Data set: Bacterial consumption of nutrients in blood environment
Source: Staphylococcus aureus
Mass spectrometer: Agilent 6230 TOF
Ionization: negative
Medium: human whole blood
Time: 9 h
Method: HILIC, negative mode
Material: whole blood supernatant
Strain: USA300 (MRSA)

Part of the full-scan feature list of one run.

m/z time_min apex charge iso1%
963.330 5.93 1.0e4 - -
711.872 5.93 6.8e3 - -
250.964 5.93 6.4e3 - -
622.890 5.94 2.6e4 - -
1021.626 5.94 9.4e3 - -
657.887 5.96 1.9e4 - -
1065.308 5.96 9.9e3 2 90
554.903 5.96 6.9e3 - -
895.843 5.96 6.4e3 - -
929.335 5.98 1.1e4 - -
1031.317 5.98 1.0e4 - -
861.849 5.99 1.3e4 - -
1133.295 5.99 9.4e3 - -
1019.492 5.99 8.4e3 - -
617.877 5.99 6.4e3 - -
827.355 6.01 1.1e4 - -
1167.292 6.01 9.2e3 - -
1187.783 6.01 7.7e3 - -
1087.475 6.01 7.2e3 - -
691.882 6.03 6.1e3 - -
111.859 6.04 7.6e3 - -
1110.136 6.08 6.9e3 - -
1133.798 6.09 8.7e3 - -
568.360 6.09 7.0e3 - -
386.939 6.09 6.5e3 - -
1099.304 6.11 9.5e3 - -
725.874 6.12 1.7e4 1 35
385.937 6.14 1.5e4 - -
623.415 6.14 8.0e3 - -
1042.148 6.16 6.6e3 - -
1065.902 6.17 1.7e4 - -
759.368 6.17 1.1e4 - -
657.387 6.17 1.1e4 - -
1099.805 6.19 6.2e3 - -
1119.787 6.22 8.8e3 - -
1037.991 6.22 7.1e3 - -
1030.814 6.24 2.5e4 - -
793.862 6.24 1.7e4 - -
983.821 6.24 8.6e3 - -
1085.802 6.24 8.1e3 - -
691.881 6.24 6.3e3 - -
1098.801 6.26 2.4e4 - -
861.348 6.26 1.1e4 - -
894.839 6.29 2.9e4 - -
962.826 6.29 2.5e4 1 24
895.342 6.29 1.2e4 - -
725.504 6.29 9.4e3 - -
779.859 6.31 8.1e3 - -
1178.124 6.31 6.4e3 - -
827.855 6.31 6.3e3 - -
791.488 6.32 2.2e4 1 43
793.361 6.32 1.1e4 - -
713.472 6.34 1.9e4 1 41
250.962 6.34 6.3e3 - -
658.889 6.36 6.6e3 - -
691.381 6.37 1.0e4 - -
1155.462 6.37 6.7e3 - -
540.329 6.39 1.9e4 1 31
182.985 6.39 6.3e3 - -
608.316 6.41 1.5e4 1 33
676.304 6.41 1.5e4 1 39
812.279 6.41 1.2e4 1 30
880.266 6.41 1.1e4 1 34
948.251 6.41 8.6e3 1 40
1152.208 6.41 8.6e3 1 48
301.065 6.41 7.3e3 - -
744.291 6.42 1.3e4 1 40
1021.613 6.42 9.5e3 - -
1016.237 6.42 8.8e3 1 41
1084.223 6.42 8.5e3 1 50
787.845 6.44 8.5e3 - -
821.839 6.46 1.0e4 - -
923.820 6.46 1.0e4 - -
813.853 6.46 8.7e3 - -
1167.791 6.46 6.3e3 - -
754.852 6.46 5.9e3 - -
997.823 6.47 1.0e4 - -
1051.808 6.49 8.2e3 - -
826.852 6.51 3.0e4 - -
915.833 6.51 7.9e3 - -
677.878 6.51 6.5e3 - -
1166.789 6.52 2.0e4 - -
881.840 6.52 8.6e3 - -
1017.815 6.52 8.5e3 - -
1035.797 6.52 6.6e3 - -
1195.770 6.54 8.3e3 - -
1153.790 6.54 7.8e3 - -
643.884 6.54 6.4e3 - -
1065.919 6.56 2.2e4 1 34
521.912 6.56 1.8e4 - -
929.837 6.56 1.2e4 - -
725.374 6.56 1.1e4 - -
1127.782 6.56 9.1e3 1 58
1093.789 6.56 8.5e3 1 73
623.408 6.56 8.0e3 - -
453.925 6.57 1.4e4 - -
997.321 6.57 1.0e4 - -
1161.783 6.57 9.0e3 1 63
651.871 6.57 8.6e3 1 47
685.864 6.57 8.5e3 1 52
847.846 6.57 8.3e3 - -
949.828 6.57 7.7e3 - -
745.865 6.57 7.6e3 - -
1026.801 6.57 6.8e3 - -
753.851 6.59 8.2e3 - -
617.876 6.59 6.5e3 - -
1065.808 6.61 8.2e3 - -
589.900 6.62 1.8e4 1 40
889.826 6.62 9.6e3 - -
957.814 6.62 9.5e3 - -
855.833 6.62 9.2e3 - -
1059.794 6.62 9.1e3 - -
719.858 6.62 8.6e3 - -
126.988 6.62 6.3e3 - -
1183.778 6.62 5.9e3 - -
991.807 6.64 8.6e3 - -
522.913 6.72 7.0e3 - -
1106.792 6.74 1.4e4 1 41
1073.304 6.74 6.0e3 - -
835.350 6.76 6.0e3 - -
1025.801 6.77 9.0e3 - -
698.869 6.81 2.1e4 1 20
902.831 6.81 1.6e4 - -
1174.780 6.81 1.3e4 1 49
1140.781 6.81 1.2e4 - -
971.320 6.81 6.2e3 - -
999.798 6.81 5.9e3 - -
834.843 6.82 1.9e4 - -
767.357 6.82 5.9e3 - -
1101.783 6.82 5.9e3 - -
1039.305 6.82 5.9e3 - -
766.856 6.84 2.1e4 - -
1038.803 6.84 1.5e4 - -
801.352 6.84 6.2e3 2 65
1052.800 6.84 6.0e3 - -
970.817 6.86 1.7e4 1 34
800.844 6.86 1.6e4 - -
1004.807 6.86 1.2e4 1 34
1072.795 6.86 1.2e4 - -
317.950 6.86 9.3e3 - -
1135.772 6.86 7.2e3 1 62
795.834 6.86 5.9e3 - -
664.869 6.87 1.5e4 1 29
630.882 6.91 1.7e4 1 23
868.832 6.91 1.5e4 1 29
596.879 6.91 8.0e3 - -
1012.794 6.92 1.9e4 1 33
713.472 6.92 1.2e4 1 44
936.819 6.92 1.2e4 - -
1182.760 6.92 8.6e3 - -
791.488 6.94 2.6e4 1 49
931.809 6.94 6.4e3 - -
732.857 6.96 1.6e4 - -
944.807 6.97 2.3e4 1 29
1148.769 6.97 1.4e4 1 45
1067.786 6.97 6.5e3 1 72
1080.782 6.99 1.6e4 - -
1114.772 6.99 8.5e3 - -
1143.758 6.99 5.9e3 - -
1190.752 7.01 9.2e3 - -
742.847 7.01 6.1e3 - -
910.811 7.02 1.1e4 - -
1046.783 7.02 1.1e4 - -
1054.776 7.02 9.7e3 1 48
605.876 7.02 8.5e3 - -
876.820 7.04 2.8e4 1 25
782.829 7.04 1.5e4 - -
842.820 7.04 1.1e4 - -
1122.763 7.04 9.1e3 - -
978.797 7.06 1.1e4 - -
1088.766 7.06 7.8e3 - -
112.043 7.06 6.7e3 - -
826.838 7.07 6.0e3 - -
1156.752 7.09 7.9e3 - -
986.789 7.11 1.0e4 1 45
706.846 7.12 1.3e4 1 31
850.816 7.12 1.2e4 - -
918.803 7.12 1.2e4 1 45
1020.779 7.12 8.6e3 - -
170.943 7.12 7.2e3 - -
952.791 7.14 8.6e3 - -
1022.776 7.16 6.5e3 - -
1029.771 7.16 5.9e3 - -
816.814 7.17 1.2e4 1 37
538.884 7.17 7.2e3 - -
1035.792 7.17 6.2e3 - -
673.863 7.19 9.7e3 - -
638.861 7.19 9.6e3 2 38
994.760 7.19 7.9e3 - -
741.851 7.21 9.3e3 - -
1062.756 7.21 8.5e3 - -
674.859 7.21 7.5e3 - -
774.834 7.22 1.3e4 - -
1023.766 7.22 6.0e3 - -
884.804 7.24 9.6e3 - -
606.871 7.24 7.6e3 - -
1070.747 7.27 8.2e3 - -
960.780 7.29 1.7e4 1 35
1096.755 7.29 1.2e4 1 48
1164.743 7.29 1.1e4 - -
